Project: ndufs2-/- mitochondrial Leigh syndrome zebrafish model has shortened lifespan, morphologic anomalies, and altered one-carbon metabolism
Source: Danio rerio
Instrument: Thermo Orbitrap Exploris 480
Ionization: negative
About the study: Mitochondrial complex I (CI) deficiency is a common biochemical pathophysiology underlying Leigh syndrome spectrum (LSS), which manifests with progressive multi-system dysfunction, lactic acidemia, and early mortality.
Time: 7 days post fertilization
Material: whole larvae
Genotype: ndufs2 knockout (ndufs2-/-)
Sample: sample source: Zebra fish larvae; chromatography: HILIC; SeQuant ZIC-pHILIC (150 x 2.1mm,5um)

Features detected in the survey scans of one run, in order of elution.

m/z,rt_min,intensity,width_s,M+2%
83.170,0.89,5.0e5,13,-
700.530,0.89,4.9e5,13,-
82.947,0.89,4.9e5,7,-
719.488,0.89,4.6e5,13,-
485.283,0.89,4.6e5,10,-
459.328,0.89,4.3e5,10,-
483.756,0.89,4.0e5,9,-
827.594,0.89,3.9e5,11,-
183.012,0.89,3.7e5,9,-
102.010,0.89,3.7e5,19,-
85.949,0.89,3.6e5,10,-
237.125,0.89,3.5e5,23,-
115.040,0.89,3.2e5,13,-
162.983,0.89,3.0e5,23,-
166.975,0.89,2.9e5,11,-
439.284,0.89,2.9e5,9,-
536.505,0.89,2.9e5,10,-
221.155,0.89,2.3e5,16,-
279.164,0.92,2.3e6,14,-
403.307,0.92,2.0e6,16,-
641.574,0.92,1.6e6,9,-
353.201,0.92,1.4e6,16,-
339.327,0.92,1.3e6,9,-
329.249,0.92,1.2e6,14,-
445.354,0.92,1.1e6,17,-
375.276,0.92,9.0e5,14,-
360.222,0.92,8.5e5,14,-
611.509,0.92,8.1e5,10,-
423.307,0.92,6.8e5,20,-
386.292,0.92,6.4e5,7,-
456.203,0.92,6.1e5,10,-
325.178,0.92,5.1e5,10,-
118.051,0.92,5.0e5,27,-
793.560,0.92,4.9e5,10,-
305.249,0.92,4.5e5,16,-
825.578,0.92,4.1e5,11,-
793.504,0.92,3.9e5,11,-
349.275,0.92,3.6e5,9,-
892.609,0.92,3.3e5,7,-
353.343,0.92,3.2e5,9,-
303.234,0.94,1.4e6,19,-
282.252,0.94,9.9e5,19,-
323.169,0.94,9.9e5,17,-
283.138,0.94,7.4e5,14,-
223.029,0.94,7.3e5,20,-
298.153,0.94,6.5e5,13,-
171.103,0.94,3.3e5,30,-
280.125,0.94,3.2e5,9,-
332.175,0.96,1.0e6,17,-
279.128,0.96,5.9e5,10,-
283.269,0.96,4.8e5,16,-
786.509,0.96,4.8e5,20,-
264.995,0.96,3.5e5,7,-
792.534,0.96,3.4e5,10,-
794.548,0.99,1.7e6,30,36
283.111,0.99,1.6e6,11,-
724.488,0.99,1.4e6,14,-
267.144,0.99,1.1e6,14,-
314.168,0.99,1.1e6,16,-
307.156,0.99,1.0e6,11,-
362.237,0.99,9.9e5,19,-
408.222,0.99,8.5e5,13,-
307.159,0.99,7.8e5,10,-
792.557,0.99,7.4e5,17,-
393.242,0.99,7.1e5,17,-
731.504,0.99,6.4e5,23,-
241.218,0.99,6.4e5,40,-
749.997,0.99,6.4e5,29,-
284.271,0.99,6.3e5,16,-
820.600,0.99,5.5e5,9,-
329.240,0.99,5.5e5,17,-
695.467,0.99,5.2e5,23,-
356.190,0.99,4.9e5,17,-
814.518,0.99,4.2e5,11,-
404.310,0.99,4.0e5,13,-
344.190,1.01,1.9e6,16,-
703.472,1.01,1.8e6,20,-
499.311,1.01,1.8e6,17,-
869.520,1.01,1.8e6,14,-
309.154,1.01,1.8e6,13,-
320.191,1.01,1.7e6,13,-
613.542,1.01,1.6e6,14,-
776.525,1.01,1.6e6,14,-
736.990,1.01,1.5e6,13,-
555.273,1.01,1.5e6,17,-
279.233,1.01,1.3e6,22,-
434.295,1.01,1.2e6,16,-
346.206,1.01,1.2e6,9,-
721.483,1.01,1.2e6,22,-
748.488,1.01,1.2e6,22,-
428.248,1.01,1.1e6,13,-
358.206,1.01,1.1e6,17,-
424.217,1.01,1.1e6,19,-
673.482,1.01,1.1e6,22,-
406.264,1.01,1.0e6,20,-
334.206,1.01,9.8e5,16,-
226.777,1.01,9.7e5,20,-
98.395,1.01,9.4e5,9,-
712.488,1.01,8.9e5,11,-
404.248,1.01,8.9e5,16,-
739.513,1.01,8.7e5,14,-
460.764,1.01,8.5e5,22,-
497.295,1.01,8.4e5,14,-
313.173,1.01,8.0e5,14,-
823.534,1.01,7.9e5,26,-
713.496,1.01,7.8e5,17,-
642.577,1.01,7.6e5,13,-
295.138,1.01,7.6e5,11,-
821.546,1.01,7.4e5,29,-
327.996,1.01,7.4e5,6,-
426.233,1.01,7.2e5,14,-
450.233,1.01,6.9e5,10,-
723.480,1.01,6.8e5,26,-
717.528,1.01,6.5e5,53,-
449.151,1.01,6.4e5,17,-
711.480,1.01,6.4e5,13,-
790.504,1.01,6.3e5,20,-
413.257,1.01,6.3e5,9,-
792.520,1.01,6.2e5,10,-
97.947,1.01,6.1e5,19,-
764.489,1.01,5.7e5,20,-
400.217,1.01,4.8e5,10,-
823.562,1.01,4.6e5,29,-
632.512,1.01,4.5e5,17,-
849.578,1.01,4.5e5,29,-
868.544,1.01,4.5e5,19,-
116.026,1.01,4.2e5,9,-
838.542,1.01,3.9e5,14,-
148.062,1.01,3.4e5,14,-
323.190,1.01,3.2e5,16,-
860.538,1.04,2.4e6,20,-
330.175,1.04,2.0e6,14,-
895.535,1.04,2.0e6,17,-
821.518,1.04,1.9e6,22,-
301.218,1.04,1.4e6,23,-
98.283,1.04,1.3e6,7,-
101.062,1.04,1.2e6,12,-
723.498,1.04,1.2e6,20,-
326.271,1.04,1.2e6,27,-
899.567,1.04,1.1e6,20,-
808.505,1.04,1.1e6,20,-
594.381,1.04,9.6e5,11,-
895.572,1.04,9.2e5,13,-
781.487,1.04,8.9e5,22,-
92.726,1.04,8.9e5,39,-
252.074,1.04,8.0e5,11,-
253.218,1.04,7.9e5,32,-
348.222,1.04,7.5e5,9,-
101.173,1.04,6.3e5,19,-
354.175,1.04,6.2e5,13,-
277.185,1.04,6.2e5,29,-
796.515,1.04,6.2e5,23,-
744.556,1.04,5.9e5,52,-
392.248,1.04,5.6e5,16,-
937.582,1.04,5.1e5,10,-
746.499,1.04,5.1e5,27,-
98.618,1.04,5.0e5,17,-
95.057,1.04,4.5e5,9,-
905.520,1.04,4.1e5,16,-
794.503,1.04,3.7e5,21,-
765.518,1.04,3.4e5,20,-
840.568,1.04,3.1e5,13,-
799.562,1.06,9.1e5,47,-
914.586,1.06,7.7e5,20,-
869.556,1.06,6.1e5,20,-
871.572,1.06,5.2e5,17,-
249.153,1.06,5.1e5,9,-
747.481,1.06,5.0e5,26,-
775.562,1.06,4.4e5,45,-
325.167,1.06,4.4e5,36,-
236.097,1.08,1.7e6,16,-
220.084,1.08,1.6e6,14,-
378.232,1.08,1.2e6,20,-
328.159,1.08,7.6e5,10,-
292.159,1.08,7.4e5,11,-
165.041,1.08,6.2e5,13,-
581.373,1.08,6.1e5,14,-
243.034,1.08,6.0e5,9,-
352.136,1.08,6.0e5,16,-
452.248,1.08,5.2e5,12,-
239.129,1.08,4.9e5,20,-
862.553,1.11,1.8e6,20,-
374.201,1.11,1.3e6,20,-
227.202,1.11,1.1e6,23,-
114.936,1.11,1.1e6,39,-
269.213,1.11,1.1e6,27,-
304.159,1.11,9.7e5,16,-
400.180,1.11,8.8e5,17,-
723.982,1.11,8.3e5,22,-
364.217,1.11,8.3e5,16,-
529.321,1.11,8.2e5,23,-
299.260,1.11,7.4e5,30,-
712.990,1.11,7.0e5,20,-
306.175,1.11,6.5e5,12,-
766.504,1.11,5.8e5,33,-
847.535,1.11,5.8e5,20,-
298.239,1.11,5.2e5,34,-
900.570,1.11,4.9e5,20,-
461.266,1.11,4.7e5,24,-
444.243,1.11,4.7e5,22,-
594.882,1.11,4.4e5,22,-
446.259,1.13,2.0e6,17,-
344.154,1.13,1.9e6,22,-
912.572,1.13,1.6e6,23,-
290.144,1.13,1.6e6,10,-
376.217,1.13,1.4e6,19,-
790.552,1.13,1.3e6,17,-
880.516,1.13,1.3e6,22,-
362.201,1.13,1.2e6,17,-
784.515,1.13,1.1e6,23,-
372.185,1.13,1.0e6,14,-
316.123,1.13,1.0e6,14,-
867.541,1.13,9.9e5,20,-
511.274,1.13,9.1e5,20,-
739.005,1.13,9.0e5,19,-
735.480,1.13,8.4e5,22,-
749.495,1.13,8.3e5,20,-
314.107,1.13,7.7e5,12,-
95.281,1.13,6.2e5,20,-
468.243,1.13,5.9e5,17,-
302.144,1.13,5.7e5,14,-
98.171,1.13,5.6e5,23,-
328.123,1.13,5.4e5,11,-
730.504,1.13,5.2e5,23,-
732.483,1.13,5.2e5,29,-
92.837,1.13,5.1e5,32,-
391.298,1.13,4.8e5,10,-
92.949,1.13,4.4e5,27,-
607.388,1.13,4.0e5,13,-
745.560,1.13,3.2e5,13,-
293.176,1.16,2.4e6,24,-
297.148,1.16,2.2e6,13,-
278.144,1.16,2.2e6,13,-
780.483,1.16,1.7e6,23,-
782.499,1.16,1.7e6,22,-
276.128,1.16,1.4e6,12,-
239.093,1.16,9.4e5,11,-
514.293,1.16,9.3e5,19,-
269.140,1.16,8.6e5,13,-
426.196,1.16,7.0e5,16,-
483.274,1.16,5.9e5,23,-
606.380,1.16,5.1e5,14,-
711.982,1.16,4.7e5,11,-
92.950,1.16,4.5e5,29,-
139.938,1.16,4.5e5,30,-
793.550,1.16,4.4e5,27,-
98.619,1.16,3.0e5,13,-
271.228,1.18,1.4e6,20,-
265.076,1.18,9.9e5,12,-
593.373,1.18,8.4e5,17,-
442.227,1.18,8.2e5,17,-
236.106,1.18,7.7e5,13,-
376.180,1.18,3.8e5,9,-
604.480,1.18,3.4e5,7,-
199.171,1.20,1.9e6,14,-
350.201,1.20,1.8e6,13,-
275.014,1.20,1.3e6,7,-
297.244,1.20,9.6e5,32,-
816.577,1.20,7.8e5,49,-
185.155,1.20,7.3e5,11,-
812.537,1.20,6.5e5,29,-
406.227,1.20,5.8e5,23,-
447.262,1.20,4.8e5,12,-
88.004,1.20,4.6e5,13,-
422.259,1.20,4.5e5,14,-
114.056,1.20,4.4e5,50,-
133.014,1.20,4.0e5,24,-
300.157,1.20,3.8e5,11,-
787.534,1.23,1.6e6,30,-
838.552,1.23,1.3e6,34,-
758.499,1.23,1.2e6,29,-
360.185,1.23,1.0e6,13,-
761.583,1.23,5.8e5,29,-
302.107,1.23,5.7e5,10,-
727.005,1.23,5.4e5,42,-
466.227,1.23,4.5e5,19,-
420.243,1.23,4.4e5,14,-
775.533,1.23,4.2e5,27,-
336.186,1.25,2.0e6,16,-
248.974,1.25,2.0e6,68,-
274.112,1.25,1.9e6,10,-
264.128,1.25,1.8e6,9,-
440.212,1.25,1.4e6,24,-
813.549,1.25,1.2e6,39,-
368.131,1.25,1.1e6,11,-
370.170,1.25,8.2e5,16,-
344.118,1.25,8.0e5,11,-
820.572,1.25,7.6e5,22,-
392.212,1.25,7.4e5,24,-
309.171,1.25,6.5e5,39,-
416.212,1.25,6.2e5,17,-
221.155,1.25,6.2e5,17,-
414.196,1.25,5.4e5,19,-
773.546,1.25,5.3e5,50,-
385.179,1.25,5.2e5,13,-
674.486,1.25,4.5e5,9,-
822.520,1.25,4.5e5,19,-
737.538,1.25,4.1e5,10,-
183.139,1.25,4.0e5,6,-
102.010,1.25,3.2e5,16,-
794.536,1.25,3.0e5,7,-
370.128,1.25,2.8e5,9,-
376.144,1.28,1.3e6,17,-
742.541,1.28,5.6e5,45,-
227.166,1.28,3.3e5,11,-
300.620,1.32,4.5e5,11,-
315.255,1.32,4.5e5,20,-
182.989,1.32,3.8e5,26,-
253.145,1.35,1.8e6,13,-
360.149,1.35,1.4e6,30,-
209.155,1.35,1.3e6,13,-
396.155,1.35,7.0e5,16,-
249.033,1.35,6.7e5,6,-
171.030,1.35,3.9e5,11,-
169.098,1.35,3.6e5,11,-
271.156,1.35,3.2e5,10,-
193.100,1.37,1.7e6,9,-
213.150,1.37,7.7e5,17,-
199.134,1.37,6.8e5,24,-
167.072,1.37,6.2e5,9,-
304.123,1.37,5.9e5,24,-
394.227,1.37,5.7e5,20,-
297.138,1.37,4.6e5,9,-
283.156,1.37,3.4e5,9,-
174.041,1.37,2.8e5,6,-
267.091,1.40,1.6e6,14,-
738.510,1.40,1.1e6,22,-
744.567,1.40,8.4e5,19,-
834.510,1.40,6.9e5,10,-
155.108,1.40,5.8e5,7,-
501.290,1.40,4.3e5,19,-
360.178,1.40,4.1e5,10,-
305.216,1.40,3.8e5,16,-
148.062,1.40,3.6e5,17,-
398.152,1.40,2.4e5,6,-
209.095,1.42,1.6e6,9,-
332.154,1.42,5.6e5,13,-
241.145,1.42,5.1e5,42,-
183.103,1.42,3.6e5,10,-
424.184,1.42,3.3e5,7,-
322.170,1.44,1.8e6,17,-
527.269,1.44,1.5e6,29,-
362.128,1.44,1.4e6,16,-
390.196,1.44,1.3e6,22,-
350.175,1.44,1.3e6,16,-
464.315,1.44,1.2e6,17,-
484.238,1.44,1.1e6,24,-
748.531,1.44,1.1e6,26,-
94.981,1.44,9.4e5,14,-
736.494,1.44,9.1e5,23,-
524.279,1.44,8.6e5,21,-
456.207,1.44,8.5e5,23,-
378.196,1.44,8.4e5,23,-
384.149,1.44,7.0e5,10,-
420.170,1.44,6.4e5,10,-
146.046,1.44,4.5e5,14,-
208.073,1.44,4.3e5,20,-
817.581,1.44,4.3e5,36,-
321.056,1.47,1.1e6,14,-
776.562,1.47,5.4e5,27,-
829.609,1.47,4.5e5,46,-
340.099,1.47,4.4e5,7,-
249.083,1.49,1.2e6,14,-
239.033,1.49,9.6e5,7,-
222.018,1.49,7.5e5,7,-
437.287,1.49,6.1e5,17,-
143.072,1.49,5.9e5,16,-
254.607,1.49,4.9e5,7,-
329.234,1.49,4.8e5,11,-
203.129,1.49,4.4e5,13,-
159.030,1.49,3.8e5,13,-
482.316,1.49,3.6e5,7,-
445.245,1.49,3.5e5,13,-
290.107,1.51,2.0e6,11,-
525.254,1.51,1.9e6,13,-
214.989,1.51,1.7e6,7,-
227.129,1.51,1.3e6,16,-
583.347,1.51,1.1e6,17,-
537.332,1.51,1.1e6,30,-
504.212,1.51,1.0e6,14,-
213.023,1.51,9.7e5,9,-
654.384,1.51,8.7e5,14,-
315.607,1.51,8.0e5,14,-
204.060,1.51,7.7e5,67,-
325.203,1.51,7.5e5,10,-
750.546,1.51,6.1e5,17,-
380.212,1.51,5.8e5,13,-
1026.633,1.51,5.5e5,10,-
291.200,1.51,5.4e5,47,-
149.995,1.51,5.1e5,40,-
269.104,1.51,4.9e5,11,-
417.250,1.51,4.8e5,13,-
531.272,1.51,4.8e5,7,-
273.135,1.51,4.5e5,19,-
565.363,1.51,4.5e5,19,-
159.103,1.54,2.3e6,11,-
236.097,1.54,1.6e6,13,-
215.166,1.54,1.5e6,9,-
308.154,1.54,1.5e6,13,-
165.020,1.54,1.4e6,27,-
